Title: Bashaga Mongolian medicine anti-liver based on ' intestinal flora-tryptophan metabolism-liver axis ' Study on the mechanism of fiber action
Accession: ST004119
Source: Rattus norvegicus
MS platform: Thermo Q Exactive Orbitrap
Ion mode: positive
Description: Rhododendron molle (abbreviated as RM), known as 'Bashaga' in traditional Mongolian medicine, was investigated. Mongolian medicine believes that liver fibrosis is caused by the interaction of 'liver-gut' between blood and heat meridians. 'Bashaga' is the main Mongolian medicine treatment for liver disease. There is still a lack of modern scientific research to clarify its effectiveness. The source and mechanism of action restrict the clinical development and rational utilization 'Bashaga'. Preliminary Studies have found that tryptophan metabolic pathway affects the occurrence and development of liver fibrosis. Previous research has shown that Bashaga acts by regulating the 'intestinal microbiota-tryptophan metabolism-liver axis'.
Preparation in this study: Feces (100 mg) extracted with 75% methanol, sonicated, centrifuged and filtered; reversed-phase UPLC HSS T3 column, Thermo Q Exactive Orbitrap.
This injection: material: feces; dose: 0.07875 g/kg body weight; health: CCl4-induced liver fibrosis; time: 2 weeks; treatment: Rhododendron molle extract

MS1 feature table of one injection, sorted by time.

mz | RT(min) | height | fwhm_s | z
316.3209 | 6.01 | 1.2e6 | 11 | -
410.2578 | 6.01 | 1.1e6 | 8 | 2
107.0860 | 6.01 | 1.1e6 | 17 | -
475.2515 | 6.01 | 8.9e5 | 8 | -
392.3141 | 6.01 | 5.4e5 | 11 | -
200.2464 | 6.01 | 3.5e5 | 43 | -
238.1352 | 6.01 | 3.2e5 | 8 | -
475.2361 | 6.01 | 3.0e5 | 8 | -
263.1642 | 6.01 | 3.0e5 | 26 | -
399.2128 | 6.01 | 2.4e5 | 11 | -
278.1963 | 6.01 | 2.3e5 | 75 | -
112.5200 | 6.01 | 1.9e5 | 13 | -
258.6487 | 6.01 | 1.9e5 | 8 | -
149.9529 | 6.01 | 1.9e5 | 28 | -
369.3475 | 6.04 | 1.2e6 | 13 | -
439.3567 | 6.04 | 8.5e5 | 15 | -
411.2504 | 6.04 | 7.6e5 | 6 | -
335.2192 | 6.04 | 6.4e5 | 23 | -
247.1405 | 6.04 | 5.8e5 | 17 | -
132.0809 | 6.04 | 5.0e5 | 15 | -
103.5081 | 6.04 | 4.6e5 | 36 | -
172.1697 | 6.04 | 4.5e5 | 17 | -
432.3196 | 6.04 | 3.8e5 | 13 | -
421.3448 | 6.04 | 3.4e5 | 17 | -
457.3668 | 6.04 | 3.3e5 | 21 | -
200.2459 | 6.04 | 3.0e5 | 21 | -
333.2053 | 6.04 | 2.4e5 | 11 | -
172.9565 | 6.04 | 2.2e5 | 28 | -
427.3570 | 6.04 | 2.1e5 | 15 | -
463.3050 | 6.04 | 2.0e5 | 21 | -
582.3423 | 6.08 | 1.2e6 | 9 | -
261.2212 | 6.08 | 7.8e5 | 11 | -
484.3629 | 6.08 | 6.3e5 | 9 | -
353.2089 | 6.08 | 3.8e5 | 9 | -
104.5075 | 6.08 | 3.6e5 | 71 | -
123.1171 | 6.08 | 2.6e5 | 23 | -
268.2635 | 6.11 | 2.1e6 | 11 | -
421.3078 | 6.11 | 1.9e6 | 17 | -
356.2794 | 6.11 | 1.5e6 | 9 | -
272.2947 | 6.11 | 1.4e6 | 17 | 1
